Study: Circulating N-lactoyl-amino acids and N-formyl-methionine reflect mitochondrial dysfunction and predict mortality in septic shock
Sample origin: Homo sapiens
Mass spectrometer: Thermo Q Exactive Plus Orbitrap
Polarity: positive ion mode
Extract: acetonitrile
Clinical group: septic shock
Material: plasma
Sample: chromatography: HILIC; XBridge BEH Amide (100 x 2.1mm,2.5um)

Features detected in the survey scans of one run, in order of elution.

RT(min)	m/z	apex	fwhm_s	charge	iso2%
4.76	179.005	6.0e5	6	-	-
4.76	416.166	6.0e5	6	-	-
4.76	729.172	5.0e5	5	-	-
4.76	372.066	4.2e5	6	-	-
4.76	108.044	4.0e5	8	-	-
4.76	737.200	3.9e5	6	1	-
4.76	148.114	2.5e5	12	-	-
4.76	121.065	2.2e5	6	-	-
4.76	183.078	1.9e5	7	-	-
4.76	256.129	1.3e5	5	-	-
4.76	354.158	1.2e5	5	-	-
4.76	438.235	1.2e5	5	-	-
4.76	113.060	1.0e5	19	-	-
4.76	241.079	9.6e4	6	-	-
4.76	203.052	8.9e4	6	-	-
4.76	300.107	5.7e4	8	-	-
4.78	147.044	8.9e5	7	1	-
4.78	105.104	8.7e5	7	-	-
4.78	91.054	8.5e5	8	-	-
4.78	707.190	7.5e5	5	1	-
4.78	116.107	5.5e5	11	-	-
4.78	241.154	4.5e5	6	-	-
4.78	118.065	4.3e5	8	-	-
4.78	95.049	4.1e5	7	-	-
4.78	148.133	3.4e5	7	-	-
4.78	721.143	3.0e5	5	-	-
4.78	255.134	2.0e5	7	-	-
4.78	598.169	1.8e5	11	-	-
4.78	107.049	1.2e5	9	-	-
4.78	126.066	1.1e5	8	-	-
4.78	72.044	9.2e4	7	-	-
4.78	348.068	9.1e4	5	-	-
4.78	103.054	8.7e4	6	-	-
4.80	201.160	1.2e6	7	1	-
4.80	699.161	9.1e5	6	1	-
4.80	160.037	7.8e5	7	-	-
4.80	196.108	5.4e5	6	-	-
4.80	318.191	2.6e5	7	-	-
4.80	219.097	2.5e5	7	-	-
4.80	167.037	1.4e5	9	-	-
4.80	247.106	1.3e5	7	-	-
4.80	499.178	9.6e4	5	-	-
4.80	205.086	6.6e4	14	-	-
4.82	404.617	5.2e5	7	2	-
4.82	134.118	3.6e5	12	-	-
4.82	242.113	2.4e5	7	-	-
4.82	275.102	2.2e5	5	-	-
4.82	359.144	1.4e5	11	-	-
4.82	573.203	1.2e5	5	-	-
4.82	227.139	1.2e5	9	-	-
4.82	131.034	8.7e4	6	-	-
4.82	269.113	6.9e4	6	-	-
4.84	463.137	5.2e5	6	-	-
4.84	174.087	4.4e5	6	-	-
4.84	93.057	3.9e5	6	-	-
4.84	388.134	3.9e5	7	-	-
4.84	134.060	3.4e5	7	-	-
4.84	153.068	3.3e5	6	-	-
4.84	479.166	3.2e5	6	-	-
4.84	191.103	2.4e5	7	-	-
4.84	180.088	2.4e5	8	-	-
4.84	477.153	2.3e5	9	-	-
4.84	92.049	2.1e5	7	-	-
4.84	172.096	2.1e5	12	-	-
4.84	72.798	2.1e5	6	-	-
4.84	374.253	1.9e5	6	-	-
4.84	86.281	1.8e5	6	-	-
4.84	160.108	1.8e5	5	-	-
4.84	201.984	1.8e5	7	-	-
4.84	104.095	1.8e5	9	-	-
4.84	518.197	1.6e5	5	-	-
4.84	136.043	1.5e5	5	-	-
4.84	449.176	1.4e5	9	-	-
4.84	493.181	1.4e5	11	-	-
4.84	193.097	1.2e5	6	-	-
4.84	101.023	1.2e5	6	-	-
4.84	113.023	1.2e5	19	-	-
4.84	82.024	9.9e4	6	-	-
4.84	369.129	9.6e4	8	-	-
4.84	111.057	9.6e4	6	-	-
4.84	326.087	9.1e4	8	-	-
4.84	219.102	8.8e4	8	-	-
4.84	73.028	8.1e4	7	-	-
4.84	87.519	8.0e4	6	-	-
4.84	304.102	6.7e4	6	-	-
4.86	485.162	1.1e6	9	1	-
4.86	138.062	8.0e5	6	-	-
4.86	459.197	5.3e5	9	1	-
4.86	122.081	5.0e5	15	-	-
4.86	502.166	4.6e5	6	-	-
4.86	119.016	3.7e5	8	-	-
4.86	441.162	2.6e5	7	-	-
4.86	252.090	2.5e5	5	-	-
4.86	802.194	2.5e5	6	-	-
4.86	159.113	2.4e5	11	-	-
4.86	109.052	2.4e5	7	-	-
4.86	198.076	2.0e5	5	-	-
4.86	103.087	1.7e5	8	-	-
4.86	155.081	1.4e5	7	-	-
4.86	111.293	1.4e5	5	-	-
4.86	270.133	1.3e5	6	-	-
4.86	141.018	1.2e5	7	-	-
4.86	128.045	9.5e4	16	-	-
4.86	499.228	8.0e4	6	-	-
4.86	146.117	7.7e4	11	-	-
4.88	222.079	9.3e5	6	-	-
4.88	130.050	6.1e5	5	-	-
4.88	217.118	4.0e5	8	-	-
4.88	86.060	3.9e5	15	-	-
4.88	188.103	3.7e5	7	-	-
4.88	372.139	2.5e5	7	-	-
4.88	213.100	2.2e5	5	-	-
4.88	195.032	1.6e5	12	-	-
4.88	927.208	1.3e5	6	-	-
4.88	319.107	8.0e4	5	-	-
4.90	354.191	1.2e6	6	1	-
4.90	140.071	9.8e5	7	-	-
4.90	523.167	6.6e5	6	-	-
4.90	228.098	5.2e5	6	-	-
4.90	208.064	2.4e5	6	-	-
4.90	121.040	1.9e5	6	-	-
4.90	170.092	1.8e5	5	-	-
4.90	578.131	1.6e5	6	-	-
4.90	703.145	1.2e5	5	-	-
4.90	104.082	1.1e5	6	-	-
4.90	144.982	7.1e4	7	-	-
4.90	232.092	6.7e4	5	-	-
4.90	73.077	6.1e4	7	-	-
4.92	262.165	8.3e5	6	1	-
4.92	108.011	7.7e5	7	-	-
4.92	196.072	7.6e5	6	-	-
4.92	300.175	7.0e5	6	-	-
4.92	188.128	6.2e5	6	-	-
4.92	773.077	5.8e5	6	-	-
4.92	167.048	5.8e5	8	-	-
4.92	158.067	5.5e5	12	-	-
4.92	120.102	5.0e5	5	-	-
4.92	725.128	4.2e5	8	1	-
4.92	523.047	4.1e5	8	-	-
4.92	243.101	3.4e5	7	-	-
4.92	498.171	3.4e5	5	1	-
4.92	127.021	2.8e5	7	-	-
4.92	176.092	2.5e5	6	-	-
4.92	975.157	2.4e5	5	-	-
4.92	282.170	2.3e5	4	-	-
4.92	372.238	2.1e5	5	-	-
4.92	143.049	2.1e5	6	-	-
4.92	850.141	2.1e5	5	-	-
4.92	427.157	2.0e5	6	-	-
4.92	330.082	1.8e5	6	-	-
4.92	600.113	1.4e5	7	-	-
4.92	191.107	1.0e5	6	-	-
4.92	525.043	9.4e4	5	-	-
4.94	251.036	7.7e5	6	-	-
4.94	303.071	6.8e5	6	1	-
4.94	125.071	6.7e5	7	-	-
4.94	652.338	3.9e5	6	-	-
4.94	398.033	3.5e5	5	-	-
4.94	186.087	3.4e5	6	-	-
4.94	254.161	3.0e5	8	-	-
4.94	457.204	2.7e5	5	-	-
4.94	124.076	2.5e5	8	-	-
4.94	136.097	2.2e5	5	-	-
4.94	127.019	1.5e5	7	-	-
4.94	127.039	1.5e5	13	-	-
4.94	298.151	1.4e5	5	-	-
4.94	391.284	1.4e5	12	-	-
4.94	747.110	1.1e5	5	-	-
4.94	187.108	1.0e5	16	-	-
4.94	218.150	1.0e5	5	-	-
4.94	330.118	8.8e4	5	-	-
4.94	154.086	7.5e4	16	-	-
4.94	98.035	7.3e4	5	-	-
4.96	148.004	1.1e6	12	-	-
4.96	431.165	7.5e5	6	1	-
4.96	325.053	7.3e5	8	1	-
4.96	245.149	6.9e5	13	-	-
4.96	128.071	5.8e5	8	-	-
4.96	181.053	2.0e5	7	-	-
4.96	305.124	2.0e5	7	-	-
4.96	622.096	1.6e5	6	-	-
4.96	244.111	1.4e5	6	-	-
4.96	82.065	1.2e5	8	-	-
4.98	169.986	8.5e5	7	-	-
4.98	100.076	7.5e5	8	-	-
4.98	205.121	6.9e5	8	-	-
4.98	275.068	5.8e5	7	-	-
4.98	497.081	4.8e5	7	-	-
4.98	357.104	4.6e5	6	-	-
4.98	206.136	4.1e5	6	-	-
4.98	229.124	3.6e5	6	-	-
4.98	232.129	2.5e5	8	-	-
4.98	167.031	2.2e5	5	-	-
4.98	379.085	1.7e5	8	-	-
4.98	457.181	1.4e5	6	-	-
4.98	432.185	1.3e5	5	-	-
4.98	95.024	8.3e4	11	-	-
5.00	316.136	7.8e5	7	1	-
5.00	259.094	5.4e5	8	1	-
5.00	251.136	4.5e5	5	-	-
5.00	184.058	4.3e5	5	-	-
5.00	163.048	4.1e5	4	-	-
5.00	322.156	2.4e5	7	-	-
5.00	183.074	2.3e5	5	-	-
5.00	100.112	2.1e5	9	-	-
5.00	208.140	1.9e5	7	-	-
5.00	185.960	1.3e5	5	-	-
5.00	613.267	9.9e4	5	-	-
5.00	332.110	8.9e4	5	-	-
5.02	246.095	1.1e6	5	-	-
5.02	160.037	9.0e5	6	-	-
5.02	197.090	9.0e5	5	-	-
5.02	230.152	6.4e5	6	-	-
5.02	254.111	5.5e5	6	-	-
5.02	372.066	4.7e5	6	-	-
5.02	267.120	4.7e5	6	-	-
5.02	180.049	4.2e5	8	-	-
5.02	233.063	3.3e5	8	-	-
5.02	564.286	3.1e5	6	-	-
5.02	168.063	3.0e5	6	-	-
5.02	236.114	2.8e5	6	-	-
5.02	227.043	2.5e5	5	-	-
5.02	116.088	2.4e5	7	-	-
5.02	269.136	2.1e5	5	-	-
5.02	280.028	2.0e5	7	-	-
5.02	433.236	1.4e5	5	-	-
5.02	126.091	1.3e5	9	-	-
5.02	143.118	1.2e5	7	-	-
5.02	97.040	9.9e4	19	-	-
5.04	224.113	1.2e6	10	-	-
5.04	255.095	9.7e5	6	-	-
5.04	84.081	7.9e5	7	-	-
5.04	134.091	7.8e5	6	-	-
5.04	140.068	6.8e5	6	-	-
5.04	227.064	6.8e5	7	-	-
5.04	265.104	5.1e5	5	-	-
5.04	131.081	4.6e5	7	-	-
5.04	311.159	3.5e5	5	-	-
5.04	293.056	3.3e5	7	-	-
5.04	215.042	3.3e5	5	-	-
5.04	174.112	3.2e5	22	-	-
5.04	308.074	3.0e5	6	-	-
5.04	230.133	2.7e5	10	-	-
5.04	192.069	2.1e5	7	-	-
5.04	203.102	1.5e5	17	-	-
5.04	129.102	1.4e5	8	-	-
5.06	284.149	9.8e5	7	1	-
5.06	328.094	9.5e5	6	1	37
5.06	300.087	7.7e5	6	-	-
5.06	186.112	7.3e5	8	-	-
5.06	189.087	5.2e5	7	-	-
5.06	157.097	4.7e5	10	-	-
5.06	310.053	4.4e5	5	-	-
5.06	292.150	4.4e5	5	-	-
5.06	311.146	4.1e5	6	-	-
5.06	304.082	4.1e5	8	-	-
5.06	401.141	3.7e5	5	-	-
5.06	233.113	3.6e5	6	-	-
5.06	252.095	3.3e5	6	-	-
5.06	206.068	3.2e5	6	-	-
5.06	305.111	3.2e5	5	-	-
5.06	380.095	3.1e5	9	-	-
5.06	387.147	2.9e5	5	-	-
5.06	385.147	2.7e5	8	-	-
5.06	142.086	2.6e5	8	-	-
5.06	98.060	2.6e5	12	-	-
5.06	288.071	2.4e5	5	-	-
5.06	203.041	2.3e5	13	-	-
5.06	278.105	1.9e5	6	-	-
5.06	437.141	1.8e5	13	-	-
5.06	188.176	1.8e5	32	-	-
5.06	226.068	1.4e5	8	-	-
5.08	145.097	1.1e6	6	-	-
5.08	378.139	9.5e5	6	-	-
5.08	130.050	8.3e5	15	-	-
5.08	160.108	7.8e5	5	-	-
5.08	288.084	7.7e5	6	-	-
5.08	283.140	6.6e5	7	-	-
5.08	88.039	6.3e5	6	-	-
5.08	112.039	6.2e5	6	-	-
5.08	158.067	5.8e5	9	-	-
5.08	269.124	5.6e5	6	-	-
5.08	393.117	5.6e5	8	-	-
5.08	188.128	5.0e5	10	-	-
5.08	238.074	4.8e5	7	-	-
5.08	189.094	4.3e5	7	-	-
5.08	505.148	3.7e5	6	-	-
5.08	187.071	3.5e5	7	-	-
5.08	478.088	3.4e5	7	-	-
5.08	184.108	3.3e5	5	-	-
5.08	413.123	3.1e5	5	-	-
5.08	242.113	3.1e5	5	-	-
5.08	258.046	3.0e5	7	-	-
5.08	403.157	2.3e5	6	-	-
5.08	344.097	2.1e5	6	-	-
5.08	275.081	2.0e5	6	-	-
5.08	399.138	1.7e5	6	-	-
5.08	455.188	1.5e5	8	-	-
5.08	128.107	1.5e5	22	-	-
5.08	385.131	1.5e5	6	-	-
5.08	206.102	1.4e5	6	-	-
5.08	434.105	1.4e5	6	-	-
5.08	256.129	1.4e5	5	-	-
5.08	425.141	1.2e5	7	-	-
5.08	366.078	9.6e4	12	-	-
5.08	100.039	7.4e4	8	-	-
5.09	136.076	9.3e5	13	-	-
5.09	170.079	9.2e5	6	-	-
5.09	99.044	8.5e5	6	-	-
5.09	271.074	8.4e5	14	-	-
5.09	83.049	7.8e5	6	-	-
5.09	165.055	7.7e5	13	-	-
5.09	277.118	7.6e5	7	-	-
5.09	200.113	6.9e5	9	-	-
5.09	139.050	6.4e5	6	-	-
5.09	200.103	5.7e5	5	-	-
5.09	455.109	5.5e5	6	1	-
5.09	145.108	4.7e5	9	-	-
5.09	439.147	4.6e5	5	-	-
5.09	266.102	4.3e5	5	-	-
5.09	120.081	4.0e5	14	-	-
5.09	294.131	3.6e5	5	-	-
5.09	272.149	3.5e5	5	-	-
5.09	189.050	3.4e5	7	-	-
5.09	313.085	3.3e5	6	-	-
5.09	373.070	3.0e5	5	-	-
5.09	123.044	2.6e5	13	-	-
5.09	528.133	2.2e5	5	-	-
5.09	141.018	2.2e5	7	-	-
5.09	81.033	2.1e5	8	-	-
5.09	392.120	1.9e5	8	-	-
5.09	172.108	1.8e5	7	-	-
5.09	169.061	1.5e5	22	-	-
5.09	164.128	1.4e5	7	-	-
5.09	215.103	1.4e5	13	-	-
5.09	329.157	1.4e5	6	-	-
5.11	236.095	1.1e6	7	-	-
5.11	273.058	9.9e5	7	-	-
5.11	433.127	9.8e5	7	1	-
5.11	497.119	8.4e5	6	-	-
5.11	295.129	7.5e5	6	-	-
5.11	166.086	5.9e5	16	-	-
5.11	161.128	5.9e5	15	-	-
5.11	475.138	4.3e5	6	-	-
5.11	380.206	4.3e5	7	-	-
5.11	147.076	4.0e5	17	-	-
5.11	117.068	3.2e5	8	-	-
5.11	509.162	2.9e5	8	-	-
5.11	203.139	2.7e5	6	-	-
5.11	160.060	2.5e5	12	-	-
5.11	504.207	1.8e5	7	-	-
5.11	117.070	1.0e5	8	-	-
5.11	359.134	8.6e4	8	-	-
5.13	201.087	1.0e6	6	-	-
5.13	316.107	7.9e5	5	-	-
5.13	87.044	7.5e5	7	-	-
5.13	142.063	7.2e5	5	-	-
5.13	246.090	6.4e5	7	-	-
5.13	159.076	4.4e5	7	-	-
5.13	186.076	4.1e5	7	-	-
5.13	330.118	4.0e5	9	-	-
5.13	220.118	3.7e5	8	-	-
5.13	114.055	3.6e5	13	-	-
5.13	238.155	3.4e5	6	-	-
5.13	271.140	3.4e5	5	-	-
5.13	133.061	3.4e5	6	-	-
5.13	207.097	3.2e5	6	-	-
5.13	126.055	2.9e5	13	-	-
5.13	454.601	2.9e5	6	-	-
5.13	81.045	2.6e5	20	-	-
5.13	331.129	2.4e5	5	-	-
5.13	221.113	2.4e5	5	-	-
5.13	418.156	2.2e5	14	-	-
5.13	194.048	2.0e5	6	-	-
5.13	119.049	1.6e5	10	-	-
5.13	113.071	1.5e5	14	-	-
5.13	124.039	1.2e5	27	-	-
5.13	180.052	1.2e5	8	-	-
5.13	122.027	1.1e5	14	-	-
5.15	123.055	1.1e6	6	-	-
5.15	186.107	1.1e6	12	-	-
5.15	318.131	9.2e5	7	-	-
5.15	166.070	9.2e5	6	-	-
5.15	451.101	7.5e5	9	-	-
5.15	111.055	7.3e5	10	-	-
5.15	412.067	6.7e5	8	-	-
5.15	395.133	6.1e5	7	-	-
5.15	161.092	6.1e5	7	-	-
5.15	150.077	4.7e5	6	-	-
5.15	150.058	4.1e5	10	-	-
5.15	205.131	3.6e5	7	-	-
5.15	241.571	3.6e5	14	-	-
5.15	334.093	3.1e5	6	-	-
5.15	158.129	3.0e5	8	-	-
5.15	101.006	2.8e5	6	-	-
5.15	328.139	2.5e5	6	-	-
5.15	109.028	2.5e5	12	-	-
5.15	115.050	2.5e5	6	-	-
5.15	273.072	2.4e5	5	-	-
5.15	196.082	2.4e5	7	-	-
